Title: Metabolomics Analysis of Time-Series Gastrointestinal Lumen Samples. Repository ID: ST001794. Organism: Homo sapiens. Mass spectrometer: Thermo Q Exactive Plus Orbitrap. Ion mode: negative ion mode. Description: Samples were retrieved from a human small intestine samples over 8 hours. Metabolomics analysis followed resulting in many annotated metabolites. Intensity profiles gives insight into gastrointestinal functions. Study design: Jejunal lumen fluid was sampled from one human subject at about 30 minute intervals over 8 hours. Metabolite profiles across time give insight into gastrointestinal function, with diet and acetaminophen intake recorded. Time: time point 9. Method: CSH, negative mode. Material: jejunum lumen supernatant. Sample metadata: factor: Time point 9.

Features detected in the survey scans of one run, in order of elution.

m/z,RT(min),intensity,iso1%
378.2745,2.81,3.3e5,-
166.0314,2.81,2.5e5,-
379.2308,2.81,2.1e5,-
433.3333,2.81,2.1e5,-
506.3761,2.81,2.0e5,-
358.9443,2.81,1.9e5,-
421.2930,2.81,1.6e5,-
293.1747,2.81,6.1e5,-
197.0471,2.81,2.2e5,-
463.3269,2.82,7.3e5,-
336.9624,2.82,1.8e5,-
304.2072,2.83,4.4e5,-
417.6445,2.83,6.9e5,-
718.5654,2.83,4.8e5,-
276.9417,2.83,2.3e5,-
611.5232,2.83,2.1e5,-
416.1460,2.84,5.8e5,-
254.9598,2.84,5.3e5,-
365.2348,2.85,7.1e5,-
236.9700,2.85,1.6e5,-
358.1497,2.86,6.6e5,-
139.0054,2.86,5.3e5,-
304.2131,2.86,4.2e5,-
378.2745,2.86,3.4e5,-
337.2347,2.86,1.8e5,-
367.2308,2.86,5.7e5,-
212.9262,2.86,3.3e5,-
246.9801,2.86,1.7e5,-
242.1749,2.89,2.5e5,-
220.0189,2.89,1.5e5,-
159.9740,2.89,1.3e5,-
377.2351,2.89,1.1e5,-
292.9448,2.90,1.4e5,-
137.0259,2.91,3.2e5,-
232.9782,2.91,3.0e5,-
156.9419,2.91,2.5e5,-
212.0481,2.91,1.5e5,-
209.9332,2.91,1.4e5,-
175.9516,2.91,1.3e5,-
374.8933,2.91,1.7e5,-
287.9102,2.91,1.0e5,-
268.9002,2.91,9.9e4,-
253.2162,2.91,8.9e4,-
297.9962,2.92,1.1e5,-
124.9667,2.92,1.1e5,-
370.8672,2.92,1.1e5,-
474.8524,2.92,1.0e5,-
202.9444,2.92,1.0e5,-
305.0219,2.92,9.5e4,-
142.9773,2.92,2.0e5,-
364.8879,2.92,1.1e5,-
137.0259,2.93,3.3e5,-
135.0342,2.93,2.3e5,-
211.2265,2.93,1.9e5,-
199.1693,2.93,9.8e4,-
344.9294,2.93,9.7e4,-
174.9522,2.94,8.2e5,-
262.0200,2.94,1.8e5,-
353.3048,2.95,6.9e5,30
176.9478,2.95,3.1e5,-
605.4040,2.95,2.4e5,-
215.0086,2.95,1.3e5,-
382.9140,2.95,1.0e5,-
270.2511,2.96,1.4e5,-
215.0807,2.96,9.6e4,-
201.0241,2.96,9.1e4,-
116.9269,2.96,1.4e5,-
300.9110,2.96,1.2e5,-
173.9560,2.97,4.0e5,-
155.9453,2.98,2.3e5,-
310.9010,2.98,2.3e5,-
156.9957,2.98,1.0e5,-
116.0238,2.98,1.0e5,-
286.9108,2.99,5.4e5,-
157.0854,2.99,1.3e5,-
137.0258,2.99,3.1e5,-
233.9229,2.99,2.2e5,-
479.3182,2.99,1.6e5,-
209.9332,2.99,1.1e5,-
215.0032,3.00,3.6e5,-
288.9077,3.00,3.0e5,-
292.9448,3.00,1.8e5,-
469.2099,3.00,9.2e4,-
210.9304,3.01,5.8e5,-
445.2198,3.01,2.7e5,-
220.0189,3.02,1.5e5,-
470.2668,3.02,9.6e4,-
242.1749,3.02,3.5e5,-
391.2497,3.02,2.8e5,-
393.2459,3.02,2.6e5,-
363.2505,3.02,2.2e5,-
439.2822,3.02,1.9e5,-
474.8519,3.02,1.1e5,-
157.1218,3.03,5.0e5,-
325.1832,3.03,2.3e5,-
297.1520,3.03,1.2e5,-
491.3576,3.04,4.9e5,32
449.3103,3.04,4.8e5,20
464.3285,3.04,4.4e5,-
244.0635,3.04,3.9e5,-
923.5035,3.04,2.7e5,-
166.0314,3.04,2.4e5,-
344.1344,3.04,2.1e5,-
417.3210,3.04,1.8e5,-
316.1029,3.04,1.7e5,-
355.3206,3.04,1.7e5,-
418.9115,3.04,1.7e5,-
139.0054,3.05,6.2e5,-
358.1499,3.05,5.9e5,-
461.2480,3.05,5.9e5,-
311.1675,3.05,2.8e5,-
404.1618,3.05,2.8e5,-
299.0048,3.05,2.4e5,-
298.1288,3.05,2.3e5,-
358.9447,3.05,2.1e5,-
197.0473,3.05,2.1e5,-
695.5620,3.05,5.3e5,24
378.2749,3.05,5.1e5,-
211.2256,3.05,2.5e5,-
496.8882,3.05,1.1e5,-
383.1736,3.05,8.6e4,-
293.1747,3.06,5.8e5,-
234.9744,3.06,4.2e5,-
314.9265,3.06,4.0e5,-
202.9860,3.06,2.5e5,-
281.2384,3.06,1.1e5,-
226.0895,3.08,1.2e5,-
292.9447,3.09,1.7e5,-
116.9269,3.09,1.7e5,-
155.9453,3.10,2.5e5,-
414.8859,3.10,1.6e5,-
142.9772,3.10,1.6e5,-
374.8930,3.10,1.5e5,-
148.1115,3.10,1.2e5,-
443.2996,3.10,1.0e5,-
236.9703,3.10,9.7e4,-
234.9196,3.11,2.8e5,-
369.2996,3.11,2.3e5,-
212.0957,3.11,2.1e5,-
262.0199,3.11,1.9e5,-
394.2613,3.11,1.7e5,-
142.0034,3.11,9.9e4,-
373.3129,3.11,9.9e4,-
210.9303,3.11,5.6e5,-
945.4843,3.11,3.7e5,46
209.9331,3.11,1.5e5,-
334.1055,3.11,1.1e5,-
370.8673,3.11,1.0e5,-
199.1690,3.12,1.3e5,-
470.2664,3.12,1.0e5,-
445.2197,3.13,3.7e5,28
292.8903,3.13,2.5e5,-
409.2433,3.13,1.6e5,-
287.9103,3.13,1.4e5,-
364.8875,3.13,1.0e5,-
268.9002,3.13,9.7e4,-
286.9108,3.14,6.1e5,-
215.0033,3.14,3.8e5,-
232.9781,3.14,3.3e5,-
137.0259,3.14,3.2e5,-
212.9262,3.14,2.9e5,-
288.9077,3.14,2.7e5,-
146.0232,3.14,9.9e4,-
383.3518,3.14,9.8e4,-
142.0394,3.14,9.5e4,-
310.9010,3.14,2.2e5,-
233.9229,3.14,1.9e5,-
297.9965,3.14,1.2e5,-
174.9522,3.15,7.5e5,-
212.0549,3.15,4.0e5,-
469.2641,3.15,3.5e5,-
405.2766,3.15,1.5e5,-
212.0480,3.15,1.3e5,-
758.5013,3.15,1.1e5,-
121.0278,3.15,1.0e5,-
429.3205,3.16,6.0e5,24
427.2326,3.16,5.5e5,-
163.1112,3.16,1.8e5,-
171.1375,3.16,1.5e5,-
116.9708,3.16,1.4e5,-
445.3524,3.16,1.2e5,-
227.2007,3.16,1.1e5,-
126.9996,3.17,6.3e5,-
491.3577,3.17,5.1e5,46
449.3108,3.17,5.1e5,-
487.3067,3.17,5.0e5,-
396.9293,3.17,2.1e5,-
507.3722,3.17,1.2e5,-
363.2504,3.17,1.1e5,-
358.1497,3.17,4.4e5,-
419.3183,3.17,3.1e5,-
483.3260,3.17,2.1e5,-
344.1341,3.17,1.3e5,-
157.0855,3.17,7.4e4,-
293.1748,3.18,7.9e5,20
114.3287,3.18,4.0e5,-
214.0800,3.19,8.0e5,-
212.0924,3.19,4.3e5,-
135.0342,3.19,3.2e5,-
459.2237,3.19,2.9e5,-
500.3259,3.19,2.9e5,-
421.2977,3.20,8.3e5,-
345.2802,3.20,2.8e5,-
284.5805,3.20,8.3e5,-
729.6236,3.20,6.3e5,54
687.5762,3.20,5.3e5,-
347.2758,3.20,3.2e5,-
391.2637,3.20,1.9e5,-
482.3312,3.20,1.8e5,-
281.9545,3.21,8.3e5,-
725.5728,3.21,2.0e5,-
448.2720,3.22,1.8e5,-
383.2417,3.22,8.0e5,-
304.2130,3.23,3.8e5,-
140.9997,3.24,8.0e5,-
218.0051,3.24,1.5e5,-
332.2692,3.24,1.4e5,-
416.3084,3.25,1.6e5,-
396.9292,3.25,1.5e5,-
146.0231,3.25,1.1e5,-
299.0048,3.26,1.6e5,-
291.0062,3.26,1.1e5,-
227.2006,3.26,1.0e5,-
762.5335,3.27,1.1e5,-
213.0206,3.27,1.5e5,-
394.2613,3.28,1.7e5,-
171.1375,3.28,1.5e5,-
445.3523,3.28,1.1e5,-
391.2609,3.28,8.3e4,-
389.2895,3.28,7.6e4,-
473.2842,3.29,4.9e5,28
494.3290,3.29,4.4e5,-
409.2574,3.29,3.4e5,-
355.2842,3.29,3.2e5,-
345.2555,3.29,3.2e5,-
459.2692,3.29,2.3e5,-
212.0473,3.29,1.8e5,-
393.2611,3.29,1.4e5,-
619.5653,3.29,4.9e5,38
212.0959,3.30,2.7e5,-
419.2921,3.30,1.4e5,-
212.0133,3.31,7.2e5,-
393.2767,3.31,5.3e5,-
395.2734,3.31,3.2e5,-
213.1325,3.31,1.4e5,-
211.2261,3.31,3.0e5,-
213.1356,3.31,1.5e5,-
236.9702,3.32,1.1e5,-
404.3081,3.32,1.1e5,-
469.2641,3.33,3.3e5,32
215.0085,3.33,1.3e5,-
374.8931,3.33,1.2e5,-
760.5169,3.34,4.1e5,49
212.9263,3.34,3.7e5,-
393.2940,3.34,1.8e5,-
292.9447,3.34,1.5e5,-
215.0667,3.34,7.5e4,-
286.9108,3.34,6.0e5,-
148.1115,3.34,1.6e5,-
116.9268,3.34,1.4e5,-
116.0238,3.34,9.4e4,-
155.9454,3.35,2.3e5,-
925.5182,3.35,1.4e5,-
215.0811,3.35,1.2e5,-
462.2556,3.36,2.4e5,52
523.1969,3.36,9.3e4,-
443.3361,3.38,7.4e5,30
210.9303,3.38,5.3e5,-
419.2921,3.38,2.4e5,24
409.2433,3.38,1.7e5,-
429.3204,3.38,1.6e5,-
220.0189,3.38,1.6e5,-
332.2692,3.38,1.5e5,-
710.5343,3.38,3.9e5,53
445.2199,3.38,3.3e5,-
212.0993,3.38,2.4e5,-
441.2790,3.38,9.4e4,-
760.5174,3.39,2.7e5,55
297.2788,3.39,1.4e5,-
118.9679,3.39,9.7e4,-
358.9450,3.41,1.3e5,-
213.0888,3.41,1.3e5,-
396.9293,3.41,1.7e5,-
173.9560,3.42,3.4e5,-
211.2254,3.42,2.4e5,-
364.8878,3.42,1.1e5,-
141.0124,3.42,1.0e5,-
404.8958,3.42,1.0e5,-
114.9346,3.42,1.0e5,-
209.0032,3.42,9.9e4,-
140.9997,3.43,7.0e5,-
314.9266,3.43,2.5e5,-
262.0200,3.43,2.2e5,-
212.0515,3.44,2.8e5,-
414.8857,3.44,1.4e5,-
227.2006,3.44,1.3e5,-
288.9077,3.45,3.4e5,-
212.9264,3.45,3.4e5,-
214.0800,3.46,7.9e5,-
311.2945,3.46,1.7e5,-
305.0219,3.46,1.3e5,-
569.4044,3.47,1.3e5,-
287.9103,3.47,1.1e5,-
116.9708,3.47,1.9e5,-
197.0473,3.47,1.5e5,-
374.8931,3.47,1.4e5,-
365.2658,3.47,1.1e5,-
276.9419,3.47,9.7e4,-
254.9599,3.48,2.5e5,-
135.0341,3.48,2.1e5,-
332.2694,3.48,1.7e5,-
379.2810,3.48,1.6e5,-
269.2477,3.48,1.3e5,-
446.2223,3.48,1.2e5,-
393.2666,3.48,1.2e5,-
405.3024,3.48,1.0e5,-
310.9010,3.49,2.8e5,-
381.3360,3.49,2.4e5,-
393.2830,3.49,2.0e5,-
311.1676,3.49,1.9e5,-
336.9085,3.49,1.2e5,-
230.0478,3.49,8.5e4,-
491.3576,3.50,5.8e5,28
449.3109,3.50,4.5e5,13
445.3524,3.50,1.4e5,-
434.3371,3.50,1.2e5,-
344.9296,3.50,1.0e5,-
316.1031,3.50,1.0e5,-
142.0394,3.50,1.0e5,-
426.9320,3.50,1.0e5,-
264.0153,3.50,9.9e4,-
284.9894,3.51,1.2e5,-
215.0807,3.51,9.5e4,-
212.1340,3.51,7.4e5,-
142.9774,3.51,1.1e5,-
137.0259,3.52,2.0e5,-
114.9347,3.52,1.0e5,-
334.1054,3.52,1.0e5,-
118.0282,3.53,1.5e5,-
232.9781,3.53,2.6e5,-
135.0342,3.53,2.3e5,-
211.2264,3.53,2.1e5,-
242.9845,3.53,9.7e4,-
156.9418,3.54,2.4e5,-
736.5174,3.54,2.3e5,44
370.2427,3.54,1.5e5,-
268.9003,3.54,1.2e5,-
382.9139,3.54,1.0e5,-
694.4648,3.55,3.7e5,-
358.3104,3.55,1.6e5,-
233.9229,3.56,2.3e5,-
323.2942,3.56,1.5e5,-
213.0179,3.56,1.5e5,-
213.1329,3.56,1.5e5,-
407.2918,3.56,1.3e5,-
325.3103,3.56,9.1e4,-
174.9522,3.56,8.3e5,-
431.3362,3.56,4.1e5,25
291.0063,3.56,1.2e5,-
508.3475,3.56,9.3e4,-
397.3307,3.57,1.7e5,-
246.9800,3.59,1.1e5,-
447.2168,3.60,1.5e5,-
300.9112,3.60,8.8e4,-
297.9963,3.60,1.7e5,-
336.9630,3.60,1.1e5,-
686.5350,3.61,1.5e5,29
116.9269,3.61,1.5e5,-
418.9115,3.61,1.3e5,-
440.9472,3.61,1.1e5,-
290.9037,3.62,9.9e4,-
292.8904,3.63,2.7e5,-
215.0808,3.63,8.4e4,-
212.0995,3.63,1.5e5,-
175.9516,3.64,1.2e5,-
339.3255,3.65,4.8e5,28
240.9445,3.65,8.8e4,-
450.3141,3.65,7.9e4,-
655.4197,3.66,1.5e5,-
213.1358,3.66,1.4e5,-
276.9906,3.66,9.8e4,-
609.3910,3.66,2.9e5,54
812.5185,3.66,2.4e5,56
305.0221,3.66,1.4e5,-
300.9110,3.67,1.0e5,-
633.4354,3.67,1.5e5,-
794.5537,3.67,1.4e5,-
199.1693,3.67,1.3e5,-
135.0342,3.68,2.5e5,-
215.0810,3.68,1.1e5,-
391.2721,3.68,7.3e4,-
137.0258,3.69,2.2e5,-
116.9708,3.69,1.9e5,-
209.0033,3.69,1.1e5,-
212.0482,3.70,1.6e5,-
212.0212,3.71,4.9e5,-
744.5224,3.72,1.6e5,72
114.9347,3.72,1.0e5,-
246.9800,3.72,8.8e4,-
373.0089,3.72,8.9e4,-
